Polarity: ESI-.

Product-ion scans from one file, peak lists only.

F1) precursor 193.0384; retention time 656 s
mz	Relative intensity
76.971	1.00
87.009	0.88
157.895	0.88

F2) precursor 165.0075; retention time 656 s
mz	Relative intensity
41.997	0.57
59.012	1.00
74.985	0.03
77.035	0.17
118.964	0.03
121.027	0.23
132.972	0.03

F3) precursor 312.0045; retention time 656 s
mz	Relative intensity
41.997	0.05
61.985	0.05
80.958	0.05
80.963	0.16
149.983	0.21
160.999	0.37
170.983	1.00
176.006	0.05
187.017	0.05
189.933	0.10
198.977	0.16
214.966	0.10
225.992	0.10
240.995	0.10
262.760	0.04
268.992	0.21

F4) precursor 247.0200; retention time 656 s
mz	Relative intensity
59.011	1.00
80.964	0.06

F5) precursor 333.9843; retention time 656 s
mz	Relative intensity
59.010	1.00
61.985	0.61
89.021	0.20
160.048	0.16
170.974	0.39
170.983	0.61
187.023	0.16
188.947	0.61
214.048	0.16
248.962	0.16
317.017	0.16

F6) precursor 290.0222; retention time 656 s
mz	Relative intensity
61.989	0.05
79.960	0.05
121.995	0.42
124.001	0.21
150.029	0.24
160.997	0.02
161.001	0.07
165.001	1.00
165.039	0.05
193.030	0.35

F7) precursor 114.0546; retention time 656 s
mz	Relative intensity
41.996	1.00
44.016	1.00
59.016	1.00

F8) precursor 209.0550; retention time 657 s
mz	Relative intensity
57.032	0.33
57.037	0.67
61.990	1.00
67.060	0.29
71.011	0.33
73.035	0.29
82.982	0.29
87.005	1.00
96.960	0.33
111.043	0.29
121.026	1.00
124.006	0.67
124.950	0.29
149.094	0.67

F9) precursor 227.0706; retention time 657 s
mz	Relative intensity
59.009	0.16
59.012	1.00
98.020	0.11
99.003	0.05
102.051	0.26
123.087	0.05
128.029	0.16
146.036	0.05
146.042	0.11

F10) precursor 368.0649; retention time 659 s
mz	Relative intensity
59.011	0.11
116.956	0.05
126.062	0.05
166.012	1.00
199.982	0.05
218.001	0.11

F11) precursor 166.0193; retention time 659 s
mz	Relative intensity
60.016	0.49
79.956	1.00
86.002	0.49
121.024	1.00
122.023	0.49
149.041	0.49
151.019	0.49

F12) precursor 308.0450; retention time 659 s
mz	Relative intensity
59.010	0.24
65.995	0.21
123.998	0.24
124.002	0.75
140.028	0.21
150.024	0.21
159.959	0.50
166.011	0.24
187.983	0.24
187.993	1.00
200.004	0.24
218.013	0.50

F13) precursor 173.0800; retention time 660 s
mz	Relative intensity
76.965	0.08
136.934	1.00
154.941	0.10

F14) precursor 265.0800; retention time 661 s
mz	Relative intensity
59.012	1.00
87.005	0.02
92.053	0.09
96.952	0.05
96.959	0.22
100.966	0.05
100.971	0.17
135.056	0.09
138.925	0.09
177.097	0.05
179.051	0.07
182.924	0.53
205.158	0.34

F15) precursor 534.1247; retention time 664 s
mz	Relative intensity
61.987	1.00
121.035	0.03
156.022	0.03
353.993	0.03

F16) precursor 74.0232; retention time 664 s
mz	Relative intensity
41.999	0.49
42.001	1.00
42.003	0.49
42.007	0.49
45.001	0.43
74.025	0.43

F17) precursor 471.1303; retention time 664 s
mz	Relative intensity
59.012	0.05
71.013	0.14
73.030	0.23
85.031	0.09
89.026	1.00
97.028	0.19
101.025	0.85
113.028	0.09
115.042	0.05
119.032	0.52
131.033	0.05
131.038	0.14
143.038	0.14
161.048	0.79
171.110	0.05
179.055	0.94
221.069	0.88
263.077	0.14

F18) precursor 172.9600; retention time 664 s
mz	Relative intensity
76.966	0.17
83.049	0.03
111.080	0.04
136.932	1.00
154.944	0.13

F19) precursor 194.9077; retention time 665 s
mz	Relative intensity
71.013	0.08
75.005	0.32
116.922	0.08
116.925	0.15
159.891	1.00
176.883	0.08
176.888	0.39

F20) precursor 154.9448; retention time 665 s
mz	Relative intensity
59.013	1.00
76.970	0.04

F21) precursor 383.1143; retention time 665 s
mz	Relative intensity
57.032	0.09
59.011	1.00
61.984	0.20
89.017	0.10
89.025	0.49
101.018	0.10
113.020	0.20
119.033	0.30
159.022	0.10
219.071	0.09
235.163	0.09

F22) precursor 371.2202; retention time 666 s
mz	Relative intensity
59.011	1.00
61.983	0.33
83.045	0.33
151.038	0.14
206.932	0.16
285.011	0.14
338.985	0.14
371.218	0.33

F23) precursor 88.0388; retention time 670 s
mz	Relative intensity
41.997	1.00

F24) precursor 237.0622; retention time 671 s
mz	Relative intensity
59.013	0.20
61.984	1.00
62.986	0.07
69.029	0.06
107.047	0.06
119.030	0.14
161.901	0.06

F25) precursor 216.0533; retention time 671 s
mz	Relative intensity
55.018	0.06
61.987	0.15
74.022	0.06
82.033	0.15
88.034	0.15
88.036	1.00
98.021	0.07
154.044	0.06
170.045	0.15

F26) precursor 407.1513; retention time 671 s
mz	Relative intensity
59.008	0.10
59.015	0.30
71.053	0.09
85.026	0.30
111.003	0.09
129.016	1.00
146.067	0.10
181.026	0.09
198.950	0.10
217.113	0.20
246.980	0.09
277.118	0.40
347.116	0.09

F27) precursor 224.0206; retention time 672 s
mz	Relative intensity
59.011	0.04
69.035	0.03
79.955	0.26
98.023	0.04
120.964	0.03
124.007	1.00
150.005	0.04

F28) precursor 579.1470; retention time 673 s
mz	Relative intensity
61.985	1.00
161.037	0.03
383.112	0.07
534.121	0.08

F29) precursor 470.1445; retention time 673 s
mz	Relative intensity
44.996	0.21
59.012	0.50
86.022	0.24
89.019	0.50
89.024	1.00
107.031	0.21
119.031	0.50
128.029	0.24
149.046	0.24
182.042	0.24
221.058	0.24
313.923	0.21
410.128	0.75

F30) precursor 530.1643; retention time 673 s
mz	Relative intensity
59.014	0.02
89.018	0.02
89.020	0.07
161.035	0.04
179.051	0.09
182.045	0.09
221.063	0.09
410.070	0.02
410.124	1.00
452.125	0.04
470.141	0.22

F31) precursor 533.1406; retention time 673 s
mz	Relative intensity
61.985	1.00

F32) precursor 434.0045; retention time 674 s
mz	Relative intensity
59.014	0.49
155.103	0.43
186.015	0.49
186.025	1.00
221.053	0.49
307.957	0.49
353.912	0.43

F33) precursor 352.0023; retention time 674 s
mz	Relative intensity
61.989	0.67
98.024	0.29
100.040	1.00
152.014	0.29
164.033	1.00
171.009	0.29
196.061	0.29

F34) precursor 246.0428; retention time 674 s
mz	Relative intensity
59.012	0.49
62.987	1.00
84.053	0.43
100.032	0.49
161.040	0.43
202.993	0.43
227.939	0.49

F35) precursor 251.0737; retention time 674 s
mz	Relative intensity
56.993	0.23
59.016	0.11
61.984	1.00
64.985	0.11
71.014	0.10
111.007	0.10
166.988	0.10
219.125	0.11

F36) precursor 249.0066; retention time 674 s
mz	Relative intensity
59.011	0.03
61.987	1.00
62.989	0.02

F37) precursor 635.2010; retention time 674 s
mz	Relative intensity
89.022	0.06
145.050	0.06
161.046	0.07
164.036	0.21
179.050	0.07
293.177	0.07
369.922	0.06
410.135	1.00
434.979	0.06
470.131	0.14
470.147	0.35
511.023	0.06

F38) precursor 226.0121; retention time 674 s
mz	Relative intensity
50.005	0.43
59.012	1.00
61.982	0.49
81.953	0.49
99.009	0.43
124.002	0.49

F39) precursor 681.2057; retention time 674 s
mz	Relative intensity
123.034	0.05
161.003	0.06
161.046	0.30
164.033	0.06
178.017	0.06
179.050	0.12
190.991	0.05
281.074	0.06
281.086	0.24
329.080	0.05
341.107	0.12
370.919	0.05
383.109	1.00
407.107	0.18
425.110	0.06
425.128	0.30
439.241	0.05
601.401	0.05

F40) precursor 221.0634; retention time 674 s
mz	Relative intensity
59.013	1.00
71.012	0.24
78.916	0.24
81.044	0.24
91.020	0.21

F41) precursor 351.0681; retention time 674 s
mz	Relative intensity
47.966	0.06
59.012	0.28
62.990	0.91
89.019	0.06
96.959	0.07
100.036	0.21
127.001	0.06
156.987	0.07
164.035	1.00
175.062	0.07
187.027	0.06
188.935	0.21
248.978	0.06
311.164	0.06

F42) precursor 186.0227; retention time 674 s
mz	Relative intensity
44.809	1.00
56.306	1.00
114.054	1.00

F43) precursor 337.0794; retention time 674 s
mz	Relative intensity
59.011	1.00
71.007	0.04
71.009	0.08
83.015	0.04
85.026	0.08
95.012	0.04
101.022	0.04
101.023	0.08
111.013	0.08
113.022	0.12
117.015	0.08
129.011	0.08
157.003	0.04
157.006	0.12
174.014	0.56
258.924	0.12
274.880	0.04
277.057	0.95

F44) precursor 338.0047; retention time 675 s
mz	Relative intensity
59.010	0.05
62.986	0.20
71.011	0.04
98.021	0.05
100.041	0.15
164.036	1.00
169.017	0.10
225.971	0.04
248.966	0.15
278.046	0.05

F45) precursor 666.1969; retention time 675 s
mz	Relative intensity
101.019	0.05
143.031	0.07
161.040	1.00
164.034	0.29
179.053	0.31
189.035	0.03
263.074	0.08
281.083	0.08
341.109	0.45
387.115	0.03

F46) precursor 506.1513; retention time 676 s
mz	Relative intensity
59.014	0.03
61.985	0.03
62.986	0.03
89.023	0.19
100.036	0.03
101.023	0.07
113.021	0.03
119.032	0.04
161.040	0.06
164.034	1.00
179.053	0.42
221.059	0.07
341.112	0.03

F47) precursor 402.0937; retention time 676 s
mz	Relative intensity
59.013	0.12
61.987	1.00
87.006	0.02
89.023	0.22
90.025	0.12
113.028	0.06
114.030	0.03
119.032	0.09
162.044	0.06
179.049	0.12
180.051	0.06
314.086	0.02
341.099	0.06
342.115	0.12

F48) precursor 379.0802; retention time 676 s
mz	Relative intensity
59.009	0.67
59.012	1.00
73.024	0.33
119.013	0.33
272.913	0.29
283.268	0.33

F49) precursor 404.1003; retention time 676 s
mz	Relative intensity
61.985	1.00

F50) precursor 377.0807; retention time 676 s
mz	Relative intensity
59.013	1.00
71.009	0.10
107.037	0.24
188.933	0.24
242.920	0.10

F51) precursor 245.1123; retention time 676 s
mz	Relative intensity
55.017	0.21
59.015	0.75
73.032	0.21
82.975	0.50
121.064	0.21
129.097	1.00
148.966	0.24
157.063	0.21
166.982	0.75
183.105	0.21
185.117	0.50

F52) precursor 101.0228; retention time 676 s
mz	Relative intensity
60.990	0.49
60.993	1.00

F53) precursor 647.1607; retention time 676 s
mz	Relative intensity
89.023	0.03
101.023	0.11
113.019	0.03
131.030	0.03
131.033	0.03
145.011	0.08
145.056	0.76
161.046	1.00
175.015	0.02
179.053	0.26
221.055	0.05
221.065	0.11
263.063	0.03
263.072	0.05
281.081	0.08
305.956	0.02
341.075	0.03
341.109	0.32

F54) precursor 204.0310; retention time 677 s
mz	Relative intensity
61.985	0.28
79.955	0.12
82.064	1.00

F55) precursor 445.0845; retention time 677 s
mz	Relative intensity
59.011	0.26
61.988	1.00
141.018	0.08
148.981	0.04
204.965	0.04
223.016	0.04
223.026	0.20
301.007	0.04

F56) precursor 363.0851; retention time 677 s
mz	Relative intensity
71.013	0.67
80.997	0.29
96.957	0.29
141.013	1.00
153.008	0.33
158.957	0.29
179.047	0.29
183.017	0.67
195.027	0.29
305.169	0.29

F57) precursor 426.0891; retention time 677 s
mz	Relative intensity
61.988	1.00
139.001	0.29
155.981	0.67
260.876	0.29
341.091	0.33

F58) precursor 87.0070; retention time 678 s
mz	Relative intensity
41.004	1.00
41.007	1.00
41.009	1.00

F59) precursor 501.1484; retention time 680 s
mz	Relative intensity
71.014	0.12
83.013	0.06
89.021	0.24
101.021	0.39
113.018	0.18
115.040	0.06
119.035	0.18
143.027	0.06
143.032	0.24
161.042	1.00
179.053	0.24
217.006	0.05
221.059	0.30
245.061	0.05
263.065	0.12

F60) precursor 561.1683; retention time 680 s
mz	Relative intensity
89.020	0.08
97.026	0.02
101.019	0.22
113.019	0.06
119.032	0.04
143.033	0.18
161.042	1.00
179.053	0.54
221.065	0.16
263.074	0.08
281.081	0.09
341.107	0.12

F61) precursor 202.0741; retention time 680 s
mz	Relative intensity
41.007	0.07
41.995	0.13
54.033	0.06
59.008	0.13
59.012	0.69
68.049	0.06
72.044	0.34
84.038	0.07
86.021	0.13
96.042	0.07
102.054	1.00
112.038	0.07
112.067	0.13
114.088	0.34
122.062	0.07
128.034	0.34
146.031	0.07

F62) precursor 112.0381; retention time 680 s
mz	Relative intensity
41.996	1.00
66.018	0.83
79.954	1.00

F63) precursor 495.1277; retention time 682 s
mz	Relative intensity
59.014	0.29
97.025	0.33
126.051	0.67
153.012	0.67
166.997	0.29
195.018	0.33
227.057	0.29
243.038	1.00
243.054	1.00
246.969	0.33
286.886	0.33

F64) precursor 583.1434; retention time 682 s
mz	Relative intensity
61.987	1.00
113.019	1.00
126.995	1.00
131.031	0.88
159.036	0.88
213.125	0.88
243.034	1.00
289.030	1.00
376.911	1.00
384.879	1.00
400.860	1.00

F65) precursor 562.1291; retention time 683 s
mz	Relative intensity
44.997	0.03
61.985	1.00
101.021	0.11
113.021	0.03
119.032	0.09
143.033	0.03
149.020	0.02
161.040	0.69
162.046	0.25
179.053	0.14
180.053	0.09
199.063	0.02
221.067	0.06
263.077	0.06
264.079	0.06
281.079	0.06
342.102	0.06

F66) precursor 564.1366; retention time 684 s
mz	Relative intensity
61.985	1.00

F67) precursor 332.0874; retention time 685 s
mz	Relative intensity
42.002	0.10
59.009	0.24
61.984	1.00
62.988	0.12
74.984	0.12
96.966	0.10
109.040	0.12
124.035	0.10
127.058	0.36
145.060	0.48
164.036	0.36
169.978	0.12
179.117	0.10
186.009	0.24
207.993	0.12
226.007	0.12
259.925	0.10

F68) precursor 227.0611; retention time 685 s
mz	Relative intensity
42.000	0.67
59.013	1.00
84.089	0.29
127.044	0.33
166.980	0.29
208.949	0.33

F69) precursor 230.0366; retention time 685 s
mz	Relative intensity
45.989	0.05
61.988	1.00
67.026	0.02
109.040	0.10
127.041	0.02
127.049	0.12
131.078	0.12
145.057	0.07

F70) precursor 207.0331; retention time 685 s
mz	Relative intensity
87.049	0.88
133.047	1.00
150.012	1.00
165.068	0.88
177.095	1.00

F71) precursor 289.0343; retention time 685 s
mz	Relative intensity
73.021	0.29
134.042	0.29
167.034	1.00
184.072	0.29
188.929	0.67
228.029	0.33

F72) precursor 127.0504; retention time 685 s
mz	Relative intensity
126.897	1.00
126.908	1.00

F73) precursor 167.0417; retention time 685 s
mz	Relative intensity
68.996	0.20
82.969	0.40
115.019	0.17
120.934	1.00
140.043	0.17
148.977	0.60

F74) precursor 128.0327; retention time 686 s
mz	Relative intensity
41.004	1.00
45.996	1.00
47.996	1.00
76.965	1.00
82.015	1.00
